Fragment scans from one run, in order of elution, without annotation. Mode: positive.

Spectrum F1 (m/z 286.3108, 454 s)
productMz = { 286.310, 180.081, 268.299, 181.085, 269.301, 195.090, 284.294, 97.099, 180.961 };
ab = { 100, 47, 26, 9, 5, 5, 4, 3, 3 };

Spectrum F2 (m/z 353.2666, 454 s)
productMz = { 353.264, 308.296, 81.072, 107.084, 351.246 };
ab = { 100, 64, 23, 21, 19 };

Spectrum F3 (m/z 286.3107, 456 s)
productMz = { 286.309, 180.081, 181.086, 268.302, 195.946, 269.303, 195.094, 194.091, 108.089 };
ab = { 100, 91, 21, 19, 8, 4, 4, 3, 3 };

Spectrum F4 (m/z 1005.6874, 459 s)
productMz = { 524.372, 525.375, 184.074, 546.353, 104.108, 526.377, 506.361, 487.280, 547.356, 185.076, 507.366 };
ab = { 100, 31, 15, 13, 11, 5, 4, 4, 4, 2, 1 };

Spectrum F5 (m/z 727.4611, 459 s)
productMz = { 727.461, 104.106, 546.354, 184.072, 487.277, 227.129, 543.342 };
ab = { 100, 1, 1, 1, 1, 1, 1 };

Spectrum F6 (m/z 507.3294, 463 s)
productMz = { 507.330, 367.322, 368.325, 336.329, 421.220, 171.063, 155.068, 381.187, 338.307, 155.010, 243.121, 127.037, 292.300 };
ab = { 100, 12, 2, 2, 1, 1, 1, 1, 1, 1, 1, 1, 1 };

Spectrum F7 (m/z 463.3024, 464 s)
productMz = { 463.302, 294.315, 312.325, 98.984, 140.995, 197.020, 377.197, 337.160, 155.011, 295.319, 199.094, 461.290, 156.073, 154.944, 313.331, 127.037, 448.319, 345.238, 445.245, 392.290, 136.933, 415.182, 84.081 };
ab = { 100, 14, 5, 3, 2, 2, 2, 1, 1, 1, 1, 1, 1, 1, 1, 1, 1, 1, 1, 1, 1, 1, 1 };

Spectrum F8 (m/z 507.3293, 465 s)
productMz = { 507.330, 367.321, 449.240, 451.258, 368.325, 336.327, 167.979, 381.188, 505.320, 338.307, 137.047, 155.011, 421.222, 155.066, 450.238, 337.332, 463.253, 292.300, 83.088, 95.087, 156.077, 293.288, 259.116, 349.309 };
ab = { 100, 12, 3, 2, 2, 2, 2, 2, 1, 1, 1, 1, 1, 1, 1, 1, 1, 1, 1, 1, 1, 1, 1, 1 };

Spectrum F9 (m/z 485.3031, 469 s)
productMz = { 445.269, 176.992, 446.272, 195.004, 461.235, 365.302, 427.257, 294.317, 120.966, 145.997, 479.247, 136.932, 192.958, 154.940, 312.325, 210.968, 308.947, 443.221, 295.320, 346.963, 228.979, 480.247, 270.928, 364.971, 177.996, 164.006, 234.910, 252.917, 290.934, 172.953, 447.282, 462.241, 341.305, 366.307, 347.291, 444.231 };
ab = { 100, 41, 19, 8, 7, 7, 6, 5, 5, 5, 5, 4, 4, 4, 4, 4, 3, 2, 2, 2, 2, 2, 2, 2, 1, 1, 1, 1, 1, 1, 1, 1, 1, 1, 1, 1 };

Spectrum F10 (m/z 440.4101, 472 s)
productMz = { 340.321, 283.263, 440.412, 341.323, 313.275, 102.091, 284.268, 300.291, 95.087, 155.010, 123.118, 314.279, 438.211, 266.288, 239.239, 121.103, 119.084, 342.324, 366.330, 131.086, 127.014, 301.292 };
ab = { 100, 73, 51, 38, 24, 14, 13, 12, 7, 6, 6, 5, 5, 5, 4, 4, 4, 4, 3, 3, 3, 3 };

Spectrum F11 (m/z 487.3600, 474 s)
productMz = { 487.361, 320.332, 445.270, 338.341, 176.991, 471.305, 418.309, 485.320, 446.273, 485.294, 155.010, 443.312, 97.102, 474.329, 427.211, 448.303, 279.151, 83.088, 309.295 };
ab = { 100, 35, 14, 9, 7, 5, 3, 3, 3, 3, 2, 2, 2, 1, 1, 1, 1, 1, 1 };

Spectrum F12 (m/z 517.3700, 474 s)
productMz = { 517.371, 471.284, 475.281, 472.288, 176.993, 515.365, 342.307, 184.073, 473.298, 341.306, 515.296, 195.004, 120.967, 453.270, 355.318, 210.971, 449.199, 343.310, 392.319, 497.335, 514.328, 145.997, 293.213, 162.974, 317.207, 477.225, 247.058, 356.328, 368.198, 476.282, 355.221 };
ab = { 100, 22, 11, 10, 9, 8, 5, 4, 4, 4, 3, 3, 3, 2, 2, 2, 2, 2, 1, 1, 1, 1, 1, 1, 1, 1, 1, 1, 1, 1, 1 };

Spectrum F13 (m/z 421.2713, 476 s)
productMz = { 155.010, 183.041, 98.984, 355.215, 173.022, 95.087, 337.202, 359.250, 136.075, 71.087, 419.277, 156.016, 147.115, 373.228, 127.015, 356.220, 109.103, 146.986 };
ab = { 100, 39, 38, 12, 8, 7, 7, 6, 6, 5, 5, 5, 4, 4, 4, 4, 3, 3 };

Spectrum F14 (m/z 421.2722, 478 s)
productMz = { 155.010, 183.041, 98.984, 355.217, 419.277, 121.103, 173.022, 337.201, 156.016 };
ab = { 100, 73, 58, 15, 6, 5, 5, 5, 5 };

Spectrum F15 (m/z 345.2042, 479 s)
productMz = { 284.266, 283.264, 345.201, 285.271, 85.101, 326.348, 343.219, 119.087, 343.340, 240.236 };
ab = { 100, 68, 29, 15, 6, 6, 5, 5, 5, 4 };

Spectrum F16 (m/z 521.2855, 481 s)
productMz = { 341.305, 184.074, 503.275, 162.977, 519.330, 342.310, 237.017, 104.108, 443.257, 504.278, 176.993, 465.236, 124.997, 518.359, 477.233, 444.263, 381.337, 460.219, 154.944, 381.302, 485.277, 209.115, 135.118, 155.010, 506.357, 459.223, 421.225, 161.098, 225.119, 463.263, 258.114, 251.065, 285.289, 382.337, 121.099, 147.116 };
ab = { 100, 85, 52, 44, 38, 28, 27, 20, 18, 13, 11, 11, 11, 11, 9, 8, 8, 7, 6, 6, 6, 6, 6, 6, 6, 6, 6, 6, 5, 5, 5, 5, 5, 5, 5, 5 };

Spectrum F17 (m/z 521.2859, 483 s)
productMz = { 184.074, 341.305, 503.273, 346.344, 519.329, 162.977, 364.358, 104.107, 347.350, 518.357, 155.011, 124.999, 365.359, 109.102, 381.337, 504.278, 342.310, 485.261, 518.321, 465.242, 237.017, 443.246, 463.215, 477.235, 176.994, 333.209, 460.246, 519.255, 86.094, 121.101, 164.962, 142.028, 391.220, 334.166, 381.299, 500.346 };
ab = { 100, 63, 54, 50, 43, 31, 27, 27, 20, 17, 16, 15, 14, 14, 14, 12, 11, 10, 9, 9, 9, 8, 8, 8, 6, 6, 6, 6, 6, 6, 5, 5, 5, 5, 5, 5 };

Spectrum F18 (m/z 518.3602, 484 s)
productMz = { 346.347, 364.358, 341.303, 518.361, 347.355, 503.278, 515.366, 184.072, 516.278, 365.359, 162.976, 515.262, 516.365, 98.983, 81.069, 95.086, 444.319, 500.348, 443.252, 399.284, 109.103, 237.011, 197.023, 501.355, 155.012, 176.994, 178.976, 165.090, 348.356 };
ab = { 100, 47, 33, 30, 28, 22, 19, 15, 14, 12, 12, 11, 11, 8, 8, 8, 7, 6, 6, 6, 5, 5, 5, 4, 4, 4, 4, 4, 4 };

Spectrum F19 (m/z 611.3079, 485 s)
productMz = { 611.307, 609.394, 283.266, 608.380, 192.064, 465.233, 174.051, 211.100, 367.188, 126.094, 125.094, 173.133, 200.952 };
ab = { 100, 15, 5, 4, 4, 3, 3, 2, 2, 2, 2, 2, 2 };

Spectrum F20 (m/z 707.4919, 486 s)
productMz = { 184.073, 707.490, 185.077, 705.444, 125.000 };
ab = { 100, 42, 5, 3, 1 };

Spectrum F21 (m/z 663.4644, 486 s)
productMz = { 663.466, 184.073, 661.432, 661.392, 660.412, 661.497, 409.214, 524.307, 523.392, 189.119 };
ab = { 100, 5, 4, 4, 3, 2, 1, 1, 1, 1 };

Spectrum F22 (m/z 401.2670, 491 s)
productMz = { 399.308, 401.267, 311.293, 312.301, 115.957, 255.123 };
ab = { 100, 16, 15, 8, 6, 5 };

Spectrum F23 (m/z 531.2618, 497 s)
productMz = { 531.262, 529.348, 164.008, 361.235, 235.131, 529.282, 233.112, 303.185, 489.299, 451.257, 375.170, 450.249, 321.238, 120.966, 140.068, 452.263, 465.323, 195.098, 463.311, 123.042, 319.107, 473.297, 133.100 };
ab = { 100, 3, 2, 2, 1, 1, 1, 1, 1, 1, 1, 1, 1, 1, 1, 1, 1, 1, 1, 1, 1, 1, 1 };

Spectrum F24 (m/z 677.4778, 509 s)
productMz = { 184.074, 677.480, 349.272, 353.268, 350.260, 675.429, 350.759, 231.143, 351.265, 674.449, 351.230, 121.101, 373.215, 125.002, 674.393, 674.636, 185.076, 140.071, 86.094, 313.197, 367.190, 179.073, 331.216, 347.255, 197.076, 507.286, 368.202, 313.274, 371.217 };
ab = { 100, 84, 39, 28, 25, 14, 9, 7, 5, 5, 5, 4, 4, 4, 4, 3, 3, 3, 3, 3, 3, 3, 2, 2, 2, 2, 2, 2, 2 };

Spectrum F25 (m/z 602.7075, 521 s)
productMz = { 602.708, 325.213, 337.205, 319.194, 338.208, 133.085, 326.215, 599.390, 600.704, 177.111, 89.062, 377.212, 599.430, 588.362, 221.121, 320.195, 569.319, 601.037, 188.100, 307.189, 232.130, 331.173, 333.187, 166.091, 411.359, 123.041, 355.215 };
ab = { 100, 7, 5, 4, 3, 2, 1, 1, 1, 1, 1, 1, 1, 1, 1, 1, 1, 1, 1, 1, 1, 1, 1, 1, 1, 1, 1 };

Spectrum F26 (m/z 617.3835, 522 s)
productMz = { 617.383, 540.007, 477.990, 558.018, 393.972, 475.992, 455.989, 413.976, 192.067, 331.953, 415.974, 289.945, 457.987, 174.055, 351.958, 269.939, 329.959, 204.973, 615.410, 416.959, 352.945, 290.928, 373.965, 353.954, 395.964, 291.939, 411.982, 287.949, 333.945, 391.973, 573.357, 541.004, 309.952, 267.943, 193.068, 573.695 };
ab = { 100, 76, 32, 21, 16, 16, 15, 13, 9, 9, 9, 6, 6, 5, 5, 4, 4, 3, 3, 3, 3, 3, 3, 3, 3, 3, 2, 2, 2, 2, 2, 2, 2, 2, 2, 2 };

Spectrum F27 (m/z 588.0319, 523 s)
productMz = { 588.031, 317.174, 89.060, 586.032, 177.114, 133.086, 529.303, 184.073, 144.076, 319.190, 586.357, 166.092, 333.187, 585.395, 188.103, 527.343, 421.241, 558.023, 318.180, 573.351, 399.318, 289.160, 573.690 };
ab = { 100, 2, 2, 2, 2, 1, 1, 1, 1, 1, 1, 1, 1, 1, 1, 1, 1, 1, 1, 1, 1, 1, 1 };

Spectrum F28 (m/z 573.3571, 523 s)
productMz = { 573.356, 133.086, 215.128, 89.060, 311.297, 571.352, 571.683, 177.113, 333.188, 571.393, 166.090, 312.297, 377.215, 375.193, 569.309, 144.077 };
ab = { 100, 2, 2, 2, 2, 1, 1, 1, 1, 1, 1, 1, 1, 1, 1, 1 };

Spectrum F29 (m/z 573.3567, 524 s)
productMz = { 573.356, 133.087, 311.293, 89.060, 571.369, 377.219, 177.113, 570.461, 221.137, 571.683, 166.091, 333.194, 261.140, 571.463, 144.076 };
ab = { 100, 2, 1, 1, 1, 1, 1, 1, 1, 1, 1, 1, 1, 1, 1 };

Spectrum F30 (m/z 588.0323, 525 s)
productMz = { 588.031, 544.003, 544.336, 317.173, 558.014, 544.673, 586.047, 184.074, 573.357, 89.062, 558.680, 585.402, 586.379, 144.078, 559.341, 166.091, 399.333, 377.207, 333.186, 398.309, 177.122, 109.103, 475.989 };
ab = { 100, 8, 6, 6, 5, 3, 3, 2, 2, 2, 2, 2, 2, 2, 1, 1, 1, 1, 1, 1, 1, 1, 1 };

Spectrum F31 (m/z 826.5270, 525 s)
productMz = { 826.526, 133.087, 89.059, 184.073, 823.505, 166.090, 824.512, 177.111, 553.260, 124.083, 144.077, 791.502, 760.488, 805.008 };
ab = { 100, 2, 2, 1, 1, 1, 1, 1, 1, 1, 1, 1, 1, 1 };

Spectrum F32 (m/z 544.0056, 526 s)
productMz = { 544.005, 374.378, 133.086, 89.061, 541.997, 392.389, 166.090, 377.217, 542.332, 144.078, 177.112, 528.384, 178.115, 375.198, 221.140, 419.228, 333.190 };
ab = { 100, 4, 3, 2, 2, 2, 2, 1, 1, 1, 1, 1, 1, 1, 1, 1, 1 };

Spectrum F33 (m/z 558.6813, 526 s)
productMz = { 558.680, 261.147, 177.112, 377.216, 133.087, 556.683, 514.660, 120.966, 144.076, 166.089, 557.005, 89.060, 555.254, 421.239, 333.189, 221.139, 507.278, 556.387 };
ab = { 100, 2, 2, 1, 1, 1, 1, 1, 1, 1, 1, 1, 1, 1, 1, 1, 1, 1 };

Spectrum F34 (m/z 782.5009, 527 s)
productMz = { 782.500, 133.086, 177.111, 89.061, 779.498, 144.078, 184.072 };
ab = { 100, 1, 1, 1, 1, 1, 1 };

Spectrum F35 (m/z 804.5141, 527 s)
productMz = { 804.513, 184.074, 133.086, 760.483, 738.474, 760.989, 738.974, 89.061, 801.502, 177.112, 802.019, 739.481, 802.510, 166.091 };
ab = { 100, 2, 1, 1, 1, 1, 1, 1, 1, 1, 1, 1, 1, 1 };

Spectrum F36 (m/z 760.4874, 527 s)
productMz = { 760.486, 133.086, 758.497, 89.060, 177.113 };
ab = { 100, 1, 1, 1, 1 };

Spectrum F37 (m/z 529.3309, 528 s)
productMz = { 529.330, 487.312, 177.113, 321.237, 89.060, 166.091, 362.381, 527.329, 377.214, 144.079, 133.086, 233.110, 525.294, 142.027, 527.662, 188.101, 421.239, 156.102, 333.190, 465.242 };
ab = { 100, 3, 3, 2, 2, 2, 2, 2, 2, 2, 2, 1, 1, 1, 1, 1, 1, 1, 1, 1 };

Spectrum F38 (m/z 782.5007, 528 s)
productMz = { 782.500, 779.551, 133.087, 716.461, 738.974, 89.061, 184.075, 177.113, 780.554, 716.960, 779.488, 738.475, 144.076, 717.461 };
ab = { 100, 2, 1, 1, 1, 1, 1, 1, 1, 1, 1, 1, 1, 1 };

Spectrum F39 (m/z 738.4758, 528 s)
productMz = { 738.473, 133.086, 177.112, 89.061, 144.078, 308.091 };
ab = { 100, 1, 1, 1, 1, 1 };

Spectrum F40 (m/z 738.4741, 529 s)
productMz = { 738.474, 133.086, 177.112, 89.060 };
ab = { 100, 1, 1, 1 };

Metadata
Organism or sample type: Homo sapiens
Mass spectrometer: maXis
Preparation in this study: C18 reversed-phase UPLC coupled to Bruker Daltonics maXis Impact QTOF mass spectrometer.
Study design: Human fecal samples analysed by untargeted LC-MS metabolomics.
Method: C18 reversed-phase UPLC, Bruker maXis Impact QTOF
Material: feces
Study: ONR - Human- QTOF
